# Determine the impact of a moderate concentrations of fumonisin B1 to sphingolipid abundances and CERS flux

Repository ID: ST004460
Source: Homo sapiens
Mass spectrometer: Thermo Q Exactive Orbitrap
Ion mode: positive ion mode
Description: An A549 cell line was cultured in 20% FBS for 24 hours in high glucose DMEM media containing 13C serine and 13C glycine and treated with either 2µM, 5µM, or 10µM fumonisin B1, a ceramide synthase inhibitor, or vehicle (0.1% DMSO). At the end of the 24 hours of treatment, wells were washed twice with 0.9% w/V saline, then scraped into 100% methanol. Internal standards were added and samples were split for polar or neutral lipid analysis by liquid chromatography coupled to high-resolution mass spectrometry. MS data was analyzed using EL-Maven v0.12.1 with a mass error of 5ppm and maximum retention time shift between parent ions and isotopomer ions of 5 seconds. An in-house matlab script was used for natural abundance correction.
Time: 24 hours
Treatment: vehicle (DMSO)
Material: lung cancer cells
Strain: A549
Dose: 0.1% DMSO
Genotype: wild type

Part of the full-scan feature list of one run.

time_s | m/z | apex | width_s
601 | 526.520 | 6.1e5 | 5
601 | 545.491 | 5.0e5 | 4
601 | 489.467 | 3.9e5 | 6
601 | 529.459 | 3.1e5 | 5
601 | 568.530 | 2.6e5 | 6
601 | 846.827 | 2.6e5 | 3
601 | 520.509 | 2.0e5 | 5
601 | 446.399 | 1.8e5 | 8
601 | 367.336 | 1.7e5 | 4
601 | 1175.703 | 1.0e6 | 5
601 | 429.373 | 4.0e5 | 8
601 | 385.346 | 3.1e5 | 4
601 | 577.519 | 1.8e5 | 21
601 | 774.447 | 1.6e5 | 5
602 | 886.557 | 9.8e5 | 26
602 | 509.493 | 3.2e5 | 5
602 | 449.360 | 2.2e5 | 6
602 | 767.548 | 2.6e5 | 5
602 | 1170.749 | 2.2e5 | 4
602 | 969.441 | 1.8e5 | 10
603 | 756.311 | 2.1e5 | 6
603 | 927.456 | 1.5e5 | 9
603 | 788.297 | 2.9e5 | 13
603 | 866.503 | 1.9e5 | 10
603 | 650.476 | 1.5e5 | 6
604 | 837.548 | 1.7e5 | 8
605 | 1229.738 | 2.6e5 | 4
605 | 750.565 | 1.8e5 | 4
605 | 579.535 | 1.5e5 | 10
605 | 822.516 | 1.8e6 | 4
605 | 824.581 | 2.4e5 | 9
605 | 543.514 | 1.8e5 | 7
606 | 867.518 | 2.0e6 | 5
606 | 817.560 | 1.5e6 | 5
606 | 800.534 | 9.9e5 | 5
606 | 844.497 | 6.1e5 | 5
606 | 601.517 | 2.3e5 | 9
606 | 892.510 | 1.6e5 | 4
607 | 831.496 | 8.5e5 | 4
607 | 912.485 | 6.2e5 | 9
607 | 905.474 | 2.9e5 | 9
607 | 559.543 | 1.9e5 | 6
607 | 541.531 | 1.7e5 | 6
608 | 724.507 | 1.6e5 | 5
608 | 581.525 | 1.6e5 | 7
608 | 747.495 | 1.3e6 | 6
608 | 860.544 | 4.2e5 | 10
608 | 865.500 | 3.5e5 | 11
608 | 825.507 | 2.6e5 | 6
608 | 843.518 | 1.8e5 | 6
609 | 1375.843 | 4.8e5 | 5
609 | 1358.817 | 3.6e5 | 4
609 | 769.477 | 4.4e5 | 6
609 | 1380.798 | 4.2e5 | 5
610 | 419.316 | 9.4e5 | 16
610 | 441.298 | 2.6e5 | 13
610 | 587.501 | 2.3e5 | 7
610 | 350.342 | 2.2e5 | 4
610 | 934.642 | 1.6e6 | 5
610 | 673.528 | 7.8e5 | 5
610 | 836.544 | 2.8e5 | 11
610 | 841.500 | 2.7e5 | 10
610 | 939.597 | 2.5e5 | 5
610 | 955.571 | 1.7e5 | 4
610 | 472.113 | 1.5e5 | 6
611 | 387.289 | 2.9e5 | 7
611 | 695.507 | 1.8e5 | 9
612 | 1155.738 | 1.7e5 | 4
613 | 729.544 | 1.9e6 | 5
613 | 756.482 | 7.0e5 | 5
613 | 539.498 | 2.7e5 | 5
613 | 328.321 | 1.1e6 | 4
613 | 712.518 | 5.2e5 | 5
613 | 603.534 | 2.3e5 | 11
614 | 1195.223 | 3.5e5 | 4
614 | 874.545 | 2.6e5 | 6
614 | 879.500 | 2.0e5 | 5
614 | 554.342 | 1.6e5 | 9
614 | 597.488 | 3.8e5 | 6
614 | 711.492 | 2.3e5 | 5
615 | 776.581 | 1.6e6 | 5
615 | 798.564 | 3.4e5 | 13
615 | 851.523 | 3.7e5 | 7
615 | 676.492 | 3.4e5 | 9
615 | 870.538 | 1.6e5 | 17
616 | 802.596 | 1.5e5 | 9
616 | 566.455 | 5.2e5 | 5
616 | 522.393 | 1.9e5 | 5
616 | 497.382 | 1.5e5 | 40
617 | 858.281 | 5.6e5 | 7
617 | 812.545 | 2.9e5 | 11
617 | 913.498 | 2.8e5 | 8
617 | 427.357 | 2.2e5 | 6
617 | 785.508 | 2.1e5 | 5
617 | 898.273 | 1.7e5 | 6
618 | 887.564 | 5.1e5 | 13
618 | 876.292 | 3.9e5 | 7
618 | 388.358 | 1.7e5 | 4
618 | 891.512 | 6.5e5 | 26
618 | 582.546 | 3.2e5 | 7
618 | 565.520 | 2.5e5 | 8
619 | 640.413 | 4.3e5 | 5
619 | 719.570 | 4.4e5 | 5
619 | 645.369 | 3.4e5 | 5
619 | 567.324 | 2.2e5 | 5
620 | 661.528 | 4.5e5 | 5
620 | 774.565 | 2.3e5 | 7
620 | 853.482 | 2.3e5 | 5
620 | 573.488 | 1.9e5 | 17
621 | 831.500 | 6.5e5 | 6
621 | 826.545 | 5.7e5 | 6
621 | 862.560 | 2.5e5 | 14
621 | 817.500 | 3.2e5 | 10
621 | 813.548 | 1.6e5 | 10
622 | 809.518 | 3.2e5 | 7
622 | 777.507 | 2.5e5 | 5
622 | 795.518 | 2.1e5 | 10
622 | 691.538 | 2.2e5 | 4
622 | 863.564 | 1.7e5 | 11
623 | 793.324 | 2.2e5 | 4
623 | 1078.745 | 1.5e5 | 5
623 | 1571.887 | 1.1e6 | 5
623 | 758.287 | 9.6e5 | 5
623 | 339.289 | 7.0e5 | 7
623 | 777.441 | 6.9e5 | 5
623 | 1566.931 | 6.2e5 | 5
623 | 865.497 | 3.6e5 | 13
623 | 1166.762 | 3.5e5 | 4
623 | 713.612 | 2.8e5 | 5
623 | 760.558 | 2.1e5 | 5
623 | 1258.809 | 1.8e5 | 4
623 | 875.665 | 1.7e5 | 5
623 | 731.622 | 1.6e5 | 5
623 | 833.508 | 1.6e5 | 6
623 | 659.559 | 1.6e5 | 18
623 | 794.430 | 1.5e5 | 4
624 | 838.560 | 2.0e6 | 10
624 | 843.515 | 1.5e6 | 10
624 | 797.437 | 8.7e5 | 5
624 | 786.447 | 7.2e5 | 5
624 | 1184.772 | 7.2e5 | 5
624 | 1549.905 | 4.6e5 | 5
624 | 366.140 | 3.7e5 | 5
624 | 808.428 | 3.6e5 | 5
624 | 783.969 | 3.2e5 | 5
624 | 766.450 | 2.5e5 | 5
624 | 874.275 | 8.0e5 | 19
624 | 551.559 | 4.3e5 | 4
624 | 926.577 | 2.4e5 | 5
624 | 694.429 | 2.0e5 | 5
625 | 738.511 | 8.6e5 | 9
625 | 884.565 | 6.4e5 | 5
625 | 906.548 | 1.8e5 | 4
625 | 463.378 | 1.8e5 | 6
625 | 684.496 | 1.7e5 | 5
625 | 530.376 | 1.8e5 | 4
626 | 750.565 | 8.4e5 | 5
626 | 492.327 | 1.8e5 | 5
626 | 759.489 | 6.6e5 | 9
626 | 680.523 | 2.6e5 | 5
626 | 924.559 | 2.0e5 | 4
627 | 902.577 | 7.3e5 | 5
627 | 734.497 | 5.5e5 | 9
627 | 791.308 | 4.8e5 | 5
627 | 893.532 | 2.2e5 | 9
627 | 756.479 | 1.9e5 | 9
627 | 857.516 | 1.9e6 | 7
627 | 879.498 | 4.7e5 | 7
627 | 781.471 | 2.7e5 | 8
628 | 875.279 | 2.7e5 | 16
628 | 835.534 | 1.1e6 | 8
628 | 850.252 | 9.7e5 | 5
628 | 1410.916 | 6.7e5 | 5
628 | 1415.871 | 6.6e5 | 4
628 | 1393.890 | 5.6e5 | 5
628 | 636.497 | 3.8e5 | 6
628 | 888.577 | 3.1e5 | 10
628 | 845.521 | 1.7e5 | 9
628 | 719.430 | 1.7e5 | 4
629 | 803.523 | 9.8e5 | 5
629 | 821.534 | 8.1e5 | 10
629 | 858.519 | 7.6e5 | 8
629 | 927.498 | 1.7e5 | 4
630 | 883.535 | 3.6e5 | 4
630 | 445.368 | 2.8e5 | 5
630 | 786.511 | 2.6e5 | 8
630 | 488.395 | 2.4e5 | 5
630 | 342.337 | 1.7e5 | 4
630 | 623.504 | 1.6e6 | 5
630 | 900.560 | 1.1e6 | 5
630 | 905.517 | 5.7e5 | 5
630 | 710.512 | 2.9e5 | 6
630 | 1406.815 | 2.8e5 | 5
630 | 1384.834 | 2.6e5 | 5
630 | 952.592 | 2.5e5 | 4
630 | 1401.860 | 2.3e5 | 4
630 | 873.490 | 1.6e5 | 8
631 | 782.495 | 1.7e5 | 8
631 | 687.544 | 4.9e5 | 6
631 | 340.357 | 3.8e5 | 5
631 | 772.302 | 1.9e5 | 4
632 | 687.415 | 2.8e5 | 5
632 | 1718.056 | 2.3e5 | 5
632 | 833.505 | 2.1e5 | 6
632 | 776.297 | 2.1e5 | 5
632 | 871.607 | 2.1e5 | 4
632 | 756.311 | 1.8e5 | 5
632 | 808.513 | 1.7e5 | 6
632 | 1716.041 | 1.7e5 | 4
632 | 591.360 | 1.7e5 | 4
632 | 853.539 | 1.7e5 | 5
632 | 717.554 | 1.4e6 | 5
632 | 758.286 | 1.2e6 | 4
632 | 903.498 | 1.1e6 | 5
632 | 682.460 | 1.1e6 | 4
632 | 897.490 | 4.4e5 | 4
632 | 433.331 | 3.8e5 | 10
632 | 698.512 | 3.0e5 | 5
632 | 1740.043 | 2.5e5 | 4
632 | 864.576 | 2.4e5 | 12
632 | 722.534 | 1.9e5 | 5
632 | 793.324 | 1.8e5 | 5
632 | 472.436 | 1.6e5 | 5
632 | 1622.049 | 1.5e5 | 5
633 | 928.592 | 1.2e6 | 5
633 | 811.523 | 7.8e5 | 6
633 | 542.324 | 4.0e5 | 4
633 | 355.070 | 1.9e5 | 10
633 | 950.573 | 3.2e5 | 4
633 | 1181.753 | 2.7e5 | 5
633 | 798.565 | 2.2e5 | 5
633 | 739.536 | 2.0e5 | 5
634 | 787.523 | 1.8e6 | 5
634 | 785.505 | 5.6e5 | 9
634 | 809.503 | 4.4e5 | 5
634 | 807.486 | 2.0e5 | 5
634 | 826.596 | 1.6e5 | 6
634 | 760.513 | 6.9e5 | 10
634 | 608.465 | 5.6e5 | 6
635 | 784.513 | 3.3e5 | 6
635 | 804.612 | 3.3e5 | 5
635 | 909.551 | 2.2e5 | 2
635 | 786.520 | 1.6e5 | 5
635 | 774.281 | 1.1e6 | 6
636 | 791.308 | 6.9e5 | 4
636 | 872.658 | 6.3e5 | 8
636 | 931.532 | 5.6e5 | 4
636 | 609.468 | 2.0e5 | 6
636 | 649.519 | 1.3e6 | 5
636 | 926.576 | 1.2e6 | 5
636 | 776.580 | 5.7e5 | 7
636 | 872.528 | 3.9e5 | 4
636 | 686.182 | 3.3e5 | 7
636 | 910.553 | 2.4e5 | 3
636 | 744.234 | 2.1e5 | 4
636 | 1295.215 | 2.0e5 | 4
636 | 866.521 | 1.9e5 | 2
636 | 698.455 | 1.9e5 | 5
636 | 760.266 | 1.7e5 | 4
636 | 844.585 | 1.5e5 | 3
637 | 828.565 | 1.9e6 | 4
637 | 929.513 | 9.3e5 | 7
637 | 681.428 | 6.0e5 | 5
637 | 690.507 | 5.9e5 | 13
637 | 1735.089 | 3.3e5 | 3
637 | 1731.137 | 2.3e5 | 4
637 | 746.250 | 2.3e5 | 5
637 | 571.545 | 1.8e5 | 2
637 | 872.770 | 1.8e5 | 7
637 | 840.559 | 1.8e5 | 3
637 | 679.448 | 1.8e5 | 6
637 | 1792.073 | 5.9e5 | 4
637 | 923.505 | 5.9e5 | 6
637 | 661.438 | 3.7e5 | 5
637 | 626.216 | 2.1e5 | 5
637 | 1713.107 | 1.7e5 | 3
637 | 788.544 | 1.6e5 | 3
638 | 1787.118 | 5.0e5 | 4
638 | 873.661 | 3.1e5 | 8
638 | 1770.088 | 3.1e5 | 5
638 | 1560.086 | 3.0e5 | 4
638 | 663.516 | 2.9e5 | 9
638 | 554.514 | 2.5e5 | 7
638 | 824.301 | 2.0e5 | 6
638 | 1249.740 | 1.9e5 | 2
638 | 1662.075 | 1.8e5 | 4
638 | 836.594 | 1.5e5 | 10
638 | 634.481 | 1.1e6 | 6
638 | 861.549 | 6.9e5 | 10
638 | 592.321 | 4.8e5 | 4
638 | 1227.758 | 2.7e5 | 4
638 | 682.431 | 2.3e5 | 5
639 | 751.523 | 1.1e6 | 8
639 | 837.538 | 7.1e5 | 6
639 | 1794.084 | 6.2e5 | 4
639 | 1638.086 | 4.9e5 | 4
639 | 564.507 | 3.4e5 | 10
639 | 707.542 | 1.6e5 | 10
639 | 932.562 | 1.5e5 | 3
639 | 1660.065 | 2.8e5 | 5
639 | 752.539 | 2.4e5 | 4
639 | 797.507 | 2.2e5 | 6
639 | 766.538 | 1.8e5 | 10
639 | 850.596 | 1.7e5 | 16
639 | 773.505 | 1.7e5 | 9
639 | 580.470 | 1.6e5 | 4
640 | 775.526 | 1.2e6 | 6
640 | 910.581 | 7.8e5 | 5
640 | 1226.809 | 3.7e5 | 4
640 | 334.186 | 2.4e5 | 11
640 | 910.539 | 2.3e5 | 5
640 | 760.717 | 2.0e5 | 21
640 | 730.218 | 1.8e5 | 4
641 | 776.297 | 2.0e6 | 5
641 | 706.538 | 3.6e5 | 10
641 | 798.279 | 3.4e5 | 4
641 | 477.467 | 3.0e5 | 8
641 | 732.234 | 2.7e5 | 5
641 | 772.301 | 2.4e5 | 5
641 | 749.515 | 1.9e5 | 7
641 | 1564.054 | 1.6e5 | 4
641 | 563.503 | 7.1e5 | 12
641 | 523.472 | 2.2e5 | 12
641 | 931.602 | 2.1e5 | 6
641 | 778.637 | 2.0e5 | 19
641 | 852.612 | 1.7e5 | 9
641 | 1772.108 | 1.6e5 | 5
642 | 780.538 | 1.0e6 | 6
642 | 908.562 | 6.3e5 | 5
642 | 662.512 | 6.1e5 | 9
642 | 868.569 | 3.5e5 | 5
642 | 1648.068 | 2.4e5 | 9
642 | 724.489 | 2.3e5 | 6
642 | 774.572 | 1.6e5 | 3
642 | 762.663 | 7.6e5 | 21
642 | 784.512 | 5.1e5 | 5
642 | 718.218 | 2.6e5 | 3
642 | 716.463 | 2.5e5 | 6
642 | 501.464 | 2.3e5 | 4
642 | 724.528 | 2.1e5 | 7
643 | 479.482 | 1.7e6 | 5
643 | 496.509 | 9.0e5 | 5
643 | 866.575 | 5.0e5 | 6
643 | 871.531 | 3.4e5 | 6
643 | 500.472 | 3.4e5 | 19
643 | 849.549 | 3.2e5 | 5
643 | 778.505 | 2.1e5 | 4
643 | 716.202 | 2.0e5 | 6
643 | 734.214 | 1.8e5 | 3
643 | 740.549 | 1.1e6 | 5
643 | 589.519 | 9.8e5 | 10
643 | 748.512 | 3.1e5 | 9
643 | 429.089 | 2.6e5 | 4
643 | 1418.049 | 2.5e5 | 4
643 | 605.551 | 2.2e5 | 20
643 | 704.203 | 2.1e5 | 5
643 | 824.301 | 1.8e5 | 8
643 | 828.253 | 1.6e5 | 9
644 | 762.531 | 2.0e6 | 5
644 | 512.472 | 8.4e5 | 21
644 | 567.528 | 5.1e5 | 5
644 | 862.553 | 3.9e5 | 9
644 | 1732.280 | 3.3e5 | 4
644 | 547.509 | 3.3e5 | 10
644 | 836.636 | 3.1e5 | 4
644 | 734.570 | 2.7e5 | 5
644 | 1617.176 | 2.7e5 | 3
644 | 462.147 | 2.2e5 | 9
644 | 788.296 | 2.2e5 | 5
644 | 445.120 | 2.1e5 | 5
644 | 1762.178 | 1.7e5 | 5
644 | 720.198 | 1.6e5 | 3
644 | 366.373 | 1.3e6 | 5
644 | 854.647 | 1.2e6 | 4
644 | 893.610 | 4.2e5 | 5
644 | 876.629 | 3.9e5 | 5
644 | 495.527 | 3.1e5 | 6
644 | 936.597 | 2.9e5 | 4
644 | 867.578 | 2.5e5 | 7
644 | 774.506 | 2.3e5 | 5
644 | 800.583 | 2.0e5 | 12
644 | 785.516 | 1.6e5 | 3
645 | 911.565 | 3.7e5 | 6
645 | 840.575 | 2.7e5 | 17
645 | 787.531 | 2.4e5 | 9
645 | 512.531 | 2.2e5 | 4
645 | 567.554 | 2.1e5 | 6
645 | 797.530 | 2.0e5 | 6
645 | 531.548 | 2.0e5 | 3
645 | 934.550 | 1.9e5 | 5
645 | 587.539 | 1.9e5 | 4
645 | 675.591 | 1.9e5 | 4
645 | 845.531 | 1.7e5 | 2
645 | 574.526 | 1.6e5 | 3
645 | 914.575 | 1.6e5 | 4
645 | 791.308 | 1.5e6 | 5
645 | 551.504 | 1.1e6 | 8
645 | 796.263 | 5.4e5 | 5
645 | 551.540 | 2.9e5 | 5
645 | 811.559 | 2.1e5 | 4
